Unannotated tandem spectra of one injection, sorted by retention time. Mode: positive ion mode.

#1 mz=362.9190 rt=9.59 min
# > 10 %
149.0242, 158.9650, 226.9496
# ≤ 10 %
133.0923, 135.0582, 159.9652, 187.0986, 217.0318, 227.9540, 263.1299, 273.1815, 274.1956, 287.3112, 289.0987, 292.1593, 292.8946, 297.8684, 299.1993, 315.2493, 317.2137, 320.2981, 323.2150, 335.8641, 351.2470, 361.1448, 361.2320, 361.2942

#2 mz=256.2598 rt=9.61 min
# > 10 %
95.0821, 115.0767, 137.9650, 139.9028, 146.0643, 150.1432, 152.0123, 173.1281, 211.0276, 222.9921

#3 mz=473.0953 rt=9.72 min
# > 10 %
172.1151, 471.1057, 471.3521, 473.1020
# ≤ 10 %
116.0538, 117.0533, 128.1405, 139.9165, 151.1073, 157.1065, 173.1138, 174.1044, 200.9534, 205.1497, 209.0394, 261.1485, 268.0304, 285.0912, 286.0338, 288.0309, 336.9251, 358.9267, 361.1096, 383.8359, 397.2363, 403.2210, 420.7778, 424.3250, 433.2603, 441.3850, 450.9705, 451.7232, 469.5529, 469.8591, 471.3212, 471.3344

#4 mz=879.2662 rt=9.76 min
# > 10 %
158.9641, 172.1165, 226.9511, 471.1029, 472.1039, 473.1011, 474.1088
# ≤ 10 %
107.9642, 147.0152, 177.1148, 223.1366, 228.9448, 244.0855, 258.9770, 329.2634, 350.1491, 362.9330, 387.1411, 392.7300, 431.9140, 475.0993, 476.1130, 479.1711, 479.3235, 534.4800, 625.7869, 659.9744, 662.3184, 745.7719, 765.8313, 778.4078, 786.0007, 803.7440, 810.5352, 812.8318, 833.7736

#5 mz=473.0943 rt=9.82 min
# > 10 %
172.1150, 471.1032, 471.3253
# ≤ 10 %
112.1192, 116.0514, 117.0146, 126.1181, 157.0966, 173.1172, 177.0862, 231.0826, 239.1516, 242.9277, 257.9633, 266.9951, 270.9678, 272.9372, 286.0361, 301.0016, 321.8521, 332.2144, 336.9215, 345.2400, 373.1530, 384.8156, 402.2108, 402.2946, 406.1843, 406.3167, 442.3141, 444.7495, 454.3501, 454.8041, 469.3850, 471.2100, 471.2762

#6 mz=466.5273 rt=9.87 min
# > 10 %
466.5330
# ≤ 10 %
243.2803, 270.3389, 271.0855, 289.1415, 332.8238, 353.2366, 385.1725, 431.2615, 461.2151

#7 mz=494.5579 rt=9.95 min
# > 10 %
226.9493, 494.5646
# ≤ 10 %
158.9645, 162.9371, 172.1595, 197.1581, 208.0617, 208.1019, 220.9270, 220.9478, 239.1478, 242.2859, 245.1376, 256.1436, 286.2175, 288.9197, 307.2175, 317.2507, 319.7977, 322.3262, 326.2294, 356.9113, 362.9228, 363.9331, 370.2509, 379.1894, 388.8570, 411.3137, 430.9109, 454.7858, 469.8279, 477.2733, 491.5318, 492.4589, 492.5419, 493.0377

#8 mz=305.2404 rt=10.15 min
# > 10 %
121.0928, 123.1140, 126.9486, 127.9642, 129.0925, 158.9644, 161.0274, 173.1327, 174.9971, 179.1678, 181.1612, 200.8506, 217.1951, 219.2091, 231.2152, 235.1379, 235.1667, 238.9021, 241.7346, 251.2021, 254.2110, 260.8835, 261.0636, 261.2228, 264.1342, 264.1779, 275.0257, 278.9577, 302.7373, 303.1134, 303.1589, 303.2709

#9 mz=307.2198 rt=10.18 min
# > 10 %
235.1520, 305.1634, 305.2456
# ≤ 10 %
111.0849, 123.0790, 158.9584, 163.1158, 165.0125, 186.1358, 187.1418, 189.1238, 197.1506, 205.1559, 207.1721, 211.1619, 217.1194, 233.2240, 237.8640, 238.9106, 243.2137, 249.1571, 269.2084, 281.8981, 293.1940, 301.3026, 302.1669, 305.3340

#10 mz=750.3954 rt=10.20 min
# > 10 %
709.3792, 710.3823, 711.3785, 712.3840
# ≤ 10 %
198.9512, 226.9501, 289.1687, 308.1849, 381.2549, 393.2872, 565.6041, 594.8085, 627.3227, 631.4233, 653.3177, 656.3708, 693.3495, 702.8604, 709.8606, 713.3830, 715.7627, 746.8210, 747.4805, 750.4039

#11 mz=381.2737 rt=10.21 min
# > 10 %
381.2749
# ≤ 10 %
147.9436, 158.9605, 174.9392, 175.7853, 226.9484, 228.9543, 264.8884, 298.7954, 306.2452, 307.2281, 379.1509, 379.2564

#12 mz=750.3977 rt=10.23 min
# > 10 %
393.2929, 693.3493, 709.3748, 710.3821, 711.3786, 712.3773
# ≤ 10 %
91.9920, 158.9643, 223.0471, 224.1990, 242.9186, 243.9391, 275.1653, 277.1712, 320.8655, 351.0813, 394.2683, 456.8524, 486.4099, 488.1966, 489.3318, 521.2281, 537.8992, 559.5690, 615.8333, 631.4202, 653.3023, 655.3163, 694.3354, 695.3589, 709.6845, 713.3860, 716.2291, 746.8206, 747.3608, 747.6857

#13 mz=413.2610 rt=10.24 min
# > 10 %
411.4679, 413.2635
# ≤ 10 %
88.0809, 191.1785, 210.9886, 240.2323, 301.1382, 302.1411, 302.1791, 319.1428, 351.1662, 367.7233, 371.1676, 410.4664, 411.2770, 411.3102

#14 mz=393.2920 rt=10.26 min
# > 10 %
149.0227, 393.2955
# ≤ 10 %
150.0240, 152.0239, 167.0311, 168.0325, 169.0376, 180.9821, 281.1690, 376.9918, 391.4261

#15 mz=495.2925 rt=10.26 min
# > 10 %
495.2991
# ≤ 10 %
75.0743, 127.1168, 158.9634, 188.1037, 216.9252, 226.9518, 270.3197, 271.3129, 271.3378, 288.9240, 297.2079, 308.2126, 336.7934, 354.9818, 362.9255, 366.0925, 380.9050, 393.3015, 394.2883, 415.2741, 427.1750, 434.3089, 463.3282, 471.8023, 475.3063, 477.5220, 492.3316, 492.5481, 493.1755, 493.3407, 493.5524

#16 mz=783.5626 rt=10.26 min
# > 10 %
393.2976, 394.3011, 413.2646, 414.2677, 415.2668, 495.3030
# ≤ 10 %
54.9806, 160.1093, 172.1154, 184.8882, 209.1141, 226.9532, 236.1627, 277.1322, 278.2466, 298.9708, 301.1490, 306.8897, 307.2108, 308.2266, 308.9014, 320.2575, 327.1329, 346.2462, 374.1990, 389.1808, 395.3048, 416.2670, 430.9063, 456.8093, 496.2898, 498.3117, 510.8721, 631.5519, 677.8169, 779.5034

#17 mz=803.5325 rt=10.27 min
# > 10 %
301.1414, 413.2646, 414.2679
# ≤ 10 %
121.0994, 158.9642, 226.9501, 302.1343, 410.4629, 412.8457, 413.3290, 414.3353, 414.4228, 415.2732, 416.2843, 431.1787, 803.5348

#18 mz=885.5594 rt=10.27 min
# > 10 %
226.9538, 413.2627, 414.2664, 415.2786, 494.5641, 495.2973, 495.5701, 496.3008, 531.2448, 591.2508, 592.2648, 608.2555, 609.2799
# ≤ 10 %
158.9655, 170.9996, 242.9336, 321.1344, 362.9120, 410.4687, 438.4959, 456.8391, 493.5513, 497.3098, 505.2357, 511.2708, 523.2849, 541.2479, 548.2241, 549.2238, 549.2451, 558.2153, 610.3093, 783.7993, 821.7152, 883.5388, 885.5667

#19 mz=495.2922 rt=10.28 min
# > 10 %
226.9492, 495.2995
# ≤ 10 %
158.9631, 184.8936, 233.1169, 242.2785, 270.3144, 271.3182, 288.9214, 294.9380, 309.0343, 362.9214, 373.2024, 380.8506, 393.3003, 438.8918, 439.2672, 453.7684, 461.8897, 489.7998, 492.6805, 493.4406, 493.7261

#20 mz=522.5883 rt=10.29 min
# > 10 %
158.9579, 184.8957, 320.8564, 413.2650, 522.5931
# ≤ 10 %
130.1552, 165.1271, 173.1300, 194.0712, 202.9859, 236.1382, 240.0817, 252.8798, 254.0427, 257.1452, 271.3214, 286.3054, 298.3447, 316.1142, 317.8896, 335.1443, 388.8625, 425.9416, 450.2224, 503.2868, 520.5735, 520.9607

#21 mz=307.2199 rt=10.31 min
# > 10 %
305.1622, 307.2243
# ≤ 10 %
103.0173, 103.9568, 109.0983, 123.1160, 153.0019, 158.9626, 173.1297, 175.1492, 177.1386, 201.1295, 206.9692, 216.8955, 223.1811, 238.9108, 239.2370, 243.2079, 247.1423, 252.8920, 263.2350, 269.2234, 305.2077, 305.2443, 305.3081

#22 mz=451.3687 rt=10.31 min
# > 10 %
413.2668, 451.3745
# ≤ 10 %
101.0050, 252.8825, 330.2536, 340.2790, 350.8047, 413.3303, 414.2788, 423.3856, 449.2932

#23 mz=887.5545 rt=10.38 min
# > 10 %
107.9685, 175.1104, 226.9521, 239.2376, 325.2135, 347.1729, 383.2784, 413.2868, 420.8349, 421.3087, 452.2097, 453.9680, 472.9316, 475.2232, 492.1772, 494.5798, 503.2559, 516.2516, 516.2878, 531.2346, 535.2267, 548.2546, 549.2640, 560.2278, 582.4369, 591.2563, 592.2638, 593.2682, 593.7216, 609.2668, 610.2701, 611.2649, 628.3749, 796.6796, 869.5603, 883.5668

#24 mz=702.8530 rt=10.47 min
# > 10 %
158.9620, 159.9584, 226.9509, 294.9317, 362.9254, 430.9162, 431.9102, 498.8997, 566.8885, 634.8724, 699.6163
# ≤ 10 %
144.0000, 174.9393, 199.9914, 243.9338, 277.1789, 319.2080, 363.9520, 412.9270, 422.8792, 432.9209, 447.9031, 466.5237, 467.5282, 495.5613, 499.8952, 547.3361, 567.8820, 615.5145, 619.5356, 622.3527, 634.6855, 635.8464, 681.0082, 699.2772, 700.9941

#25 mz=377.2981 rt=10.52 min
# > 10 %
119.0517, 119.0864, 142.0840, 145.9425, 157.1018, 158.9658, 161.1338, 172.8765, 174.9343, 185.1323, 187.1036, 203.1821, 204.1393, 212.1534, 218.9001, 226.9547, 231.1736, 238.9039, 239.9343, 240.9026, 242.9245, 243.9445, 270.2281, 277.1395, 277.1782, 279.2109, 292.8872, 307.2567, 334.8646, 343.2536, 361.2388, 373.9766, 375.0551, 375.1993, 375.2514, 375.3558

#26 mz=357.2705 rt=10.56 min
# > 10 %
124.1054, 150.9289, 205.1268, 238.9051, 240.9151, 242.8835, 261.0185, 267.9127, 282.8605, 288.9375, 303.3054, 314.2027, 315.2160, 317.2867, 322.8594, 331.9056, 339.0435, 339.3404, 355.2620, 355.3682

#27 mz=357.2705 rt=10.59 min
# > 10 %
158.9610, 190.9017, 218.9269, 218.9534, 222.9652, 259.0134, 261.1576, 283.1327, 283.8901, 288.9179, 292.1317, 311.1593, 314.1790, 315.1711, 316.1896, 317.1672, 338.3340, 354.3732, 355.2746

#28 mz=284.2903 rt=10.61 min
# > 10 %
284.2943
# ≤ 10 %
99.0783, 100.9394, 115.0763, 117.0684, 133.1019, 135.0555, 137.1313, 139.1055, 147.1387, 149.1275, 161.1337, 165.1636, 175.1210, 189.1649, 207.1743, 208.1753, 222.9172, 232.9987, 237.2286, 240.2702, 243.8903, 254.2176, 256.9509, 259.1378, 261.8904, 262.9066, 282.1349, 282.2687, 282.7337

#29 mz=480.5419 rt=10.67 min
# > 10 %
70.9021, 158.9710, 177.0839, 184.8884, 226.2571, 226.9486, 241.1291, 242.2710, 242.9282, 256.2635, 275.1189, 315.1570, 321.1925, 335.2912, 341.9277, 364.7691, 392.7201, 396.8924, 419.3471, 435.8173, 441.2833, 441.3178, 442.3070, 447.3272, 464.5208, 477.3191, 477.3974, 477.5192, 478.3720, 478.5287

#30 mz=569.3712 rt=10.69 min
# > 10 %
158.9618, 226.9512, 294.9373, 362.9262, 363.9319, 430.9128, 432.9321, 567.6276
# ≤ 10 %
131.1453, 136.8357, 216.9230, 225.1460, 228.9488, 249.1439, 259.0326, 261.1061, 261.9785, 287.1253, 297.0338, 301.2819, 369.1841, 390.8329, 390.8762, 396.2581, 433.0377, 434.9095, 434.9700, 437.1853, 457.2517, 459.4136, 493.8491, 498.8952, 506.2667, 567.4437, 567.5217, 567.6665

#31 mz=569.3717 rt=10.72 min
# > 10 %
158.9628, 226.9515, 294.9394, 362.9242, 363.9285, 364.9287, 430.9130
# ≤ 10 %
90.9777, 182.1490, 227.0491, 227.9549, 234.1182, 234.1852, 262.1424, 265.0475, 268.3140, 277.2122, 282.3257, 283.3131, 296.9408, 298.9127, 366.8399, 381.7802, 390.8481, 414.7817, 432.9163, 457.2573, 487.1042, 498.9065, 502.3505, 502.4954, 565.9172, 566.6025, 566.6451, 567.2650, 567.3853

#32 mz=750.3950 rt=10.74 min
# > 10 %
709.3792, 710.3810, 711.3770, 712.3790
# ≤ 10 %
693.3491, 694.3518, 713.3806, 746.8529, 750.4058

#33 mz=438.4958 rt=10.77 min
# > 10 %
108.0925, 120.0895, 158.9563, 163.9372, 172.1674, 204.9613, 207.1298, 214.2520, 227.1925, 242.2875, 242.9240, 252.8796, 253.8757, 254.8712, 278.8011, 301.1771, 302.1840, 315.1557, 320.8523, 321.9121, 343.7136, 361.3398, 371.1609, 373.1521, 373.1944, 379.9380, 395.1677, 405.2132, 410.8903, 416.2534, 417.4034

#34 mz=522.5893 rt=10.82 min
# > 10 %
522.5942
# ≤ 10 %
184.8900, 185.8943, 187.1521, 191.1018, 193.0864, 226.9493, 235.1294, 252.7562, 253.0474, 270.2806, 270.3083, 286.8444, 296.3264, 320.8635, 329.2456, 345.2504, 372.1724, 386.8477, 388.8464, 388.8940, 389.8487, 406.2191, 441.2799, 442.2963, 466.2070, 477.0757, 485.9835, 490.3167, 490.8104, 500.6511, 503.3769, 519.2627, 519.8235, 520.3790, 520.5770

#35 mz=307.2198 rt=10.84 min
# > 10 %
153.0518, 158.9859, 165.0047, 200.8538, 207.0960, 226.9532, 238.9148, 247.1308, 261.1862, 262.8358, 263.1166, 279.2541, 291.1457, 301.7516, 305.1694

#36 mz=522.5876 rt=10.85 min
# > 10 %
111.1163, 184.8860, 249.0494, 253.0496, 269.8748, 270.3132, 280.0495, 281.1331, 283.2730, 317.8974, 320.8626, 388.8451, 396.2180, 428.1142, 442.3042, 456.8442, 479.3209, 480.5122, 519.3640, 520.5804

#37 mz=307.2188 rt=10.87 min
# > 10 %
110.1090, 135.1153, 238.9068, 240.8987, 241.1003, 245.1097, 247.1331, 271.2982, 289.1445, 305.1619, 305.2319
# ≤ 10 %
90.9736, 211.8687, 216.8968, 242.8464, 259.0255, 260.8864, 262.8898

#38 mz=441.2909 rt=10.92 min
# > 10 %
438.5033, 439.5063
# ≤ 10 %
140.0555, 158.9672, 195.0710, 226.9505, 262.9034, 264.9276, 371.1688, 372.1617, 420.3782, 437.1513

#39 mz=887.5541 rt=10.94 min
# > 10 %
158.9632, 226.9513, 429.3586, 466.5262, 503.2545, 515.2403, 531.2361, 532.2374, 549.2487, 550.2487, 559.2292, 560.2332, 579.2620, 591.2594, 592.2623, 593.2650, 608.2595, 609.2641, 610.2686, 611.2767, 869.5490
# ≤ 10 %
302.8693, 430.9128, 448.2572, 476.2535, 515.3301, 548.2960, 551.2689, 558.2256, 575.2577, 577.2614, 594.2549, 635.8819, 760.8185, 870.5518, 883.5836

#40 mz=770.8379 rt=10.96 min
# > 10 %
158.9629, 219.2212, 226.9518, 430.9116, 498.9021, 566.8957, 634.8669, 656.8971, 726.7806, 767.4629
# ≤ 10 %
90.9777, 108.0825, 109.1029, 184.0614, 184.8886, 195.0015, 224.9726, 228.9606, 249.8887, 260.8615, 290.1447, 311.3170, 320.2155, 346.7916, 362.9335, 364.2980, 437.1682, 447.9204, 474.0541, 546.4755, 632.8844, 634.9590, 705.4812, 722.1841, 755.4537, 766.4842

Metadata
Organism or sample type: Cyanobacteria
Mass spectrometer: maXis
Preparation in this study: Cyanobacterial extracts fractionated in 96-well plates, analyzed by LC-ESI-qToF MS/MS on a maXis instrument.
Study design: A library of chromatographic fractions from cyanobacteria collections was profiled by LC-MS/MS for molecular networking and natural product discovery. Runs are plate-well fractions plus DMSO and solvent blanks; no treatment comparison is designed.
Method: LC-ESI-qToF MS/MS, maXis
Study: Cyanobacteria
Accession: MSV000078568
